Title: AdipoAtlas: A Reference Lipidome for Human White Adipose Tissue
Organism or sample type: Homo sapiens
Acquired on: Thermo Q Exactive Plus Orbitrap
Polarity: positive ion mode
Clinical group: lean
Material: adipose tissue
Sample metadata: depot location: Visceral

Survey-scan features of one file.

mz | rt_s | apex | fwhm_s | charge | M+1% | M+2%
441.330 | 89 | 2.0e6 | 14 | - | - | -
766.538 | 89 | 7.6e5 | 15 | 1 | 58 | -
1007.656 | 89 | 2.4e5 | 17 | - | - | -
810.565 | 89 | 4.7e5 | 15 | - | - | -
723.501 | 89 | 4.4e5 | 22 | - | - | -
429.233 | 89 | 2.5e5 | 25 | - | - | -
215.089 | 90 | 3.3e5 | 4 | - | - | -
420.288 | 90 | 3.1e5 | 13 | - | - | -
512.845 | 90 | 2.7e6 | 18 | - | - | -
155.054 | 90 | 3.3e5 | 10 | - | - | -
382.244 | 91 | 4.7e5 | 5 | - | - | -
448.839 | 91 | 3.4e5 | 11 | - | - | -
772.586 | 91 | 2.9e5 | 12 | - | - | -
409.331 | 91 | 2.6e5 | 7 | - | - | -
216.160 | 91 | 4.3e5 | 8 | - | - | -
214.085 | 91 | 3.1e5 | 6 | - | - | -
153.114 | 92 | 2.3e6 | 2 | - | - | -
151.098 | 92 | 2.1e6 | 2 | 1 | 10 | -
165.114 | 92 | 1.7e6 | 2 | - | - | -
192.125 | 92 | 1.1e6 | 4 | - | - | -
178.109 | 92 | 1.0e6 | 2 | - | - | -
374.239 | 92 | 8.2e5 | 13 | 1 | 18 | -
167.129 | 92 | 7.0e5 | 3 | - | - | -
194.140 | 92 | 6.7e5 | 3 | - | - | -
198.149 | 92 | 6.3e5 | 6 | - | - | -
206.140 | 92 | 5.2e5 | 4 | - | - | -
180.125 | 92 | 5.1e5 | 6 | - | - | -
179.129 | 92 | 4.8e5 | 4 | - | - | -
773.043 | 92 | 4.6e5 | 27 | - | - | -
155.129 | 92 | 4.5e5 | 9 | - | - | -
181.145 | 92 | 3.1e5 | 15 | - | - | -
233.151 | 92 | 2.9e5 | 14 | - | - | -
150.103 | 92 | 2.7e5 | 3 | - | - | -
811.568 | 92 | 2.6e5 | 14 | - | - | -
557.359 | 92 | 2.6e5 | 23 | - | - | -
208.156 | 92 | 2.3e5 | 14 | - | - | -
758.526 | 93 | 8.8e5 | 31 | 2 | 95 | -
592.354 | 93 | 5.9e5 | 12 | - | - | -
922.631 | 93 | 5.2e5 | 14 | - | - | -
627.535 | 93 | 5.0e5 | 20 | 1 | 53 | -
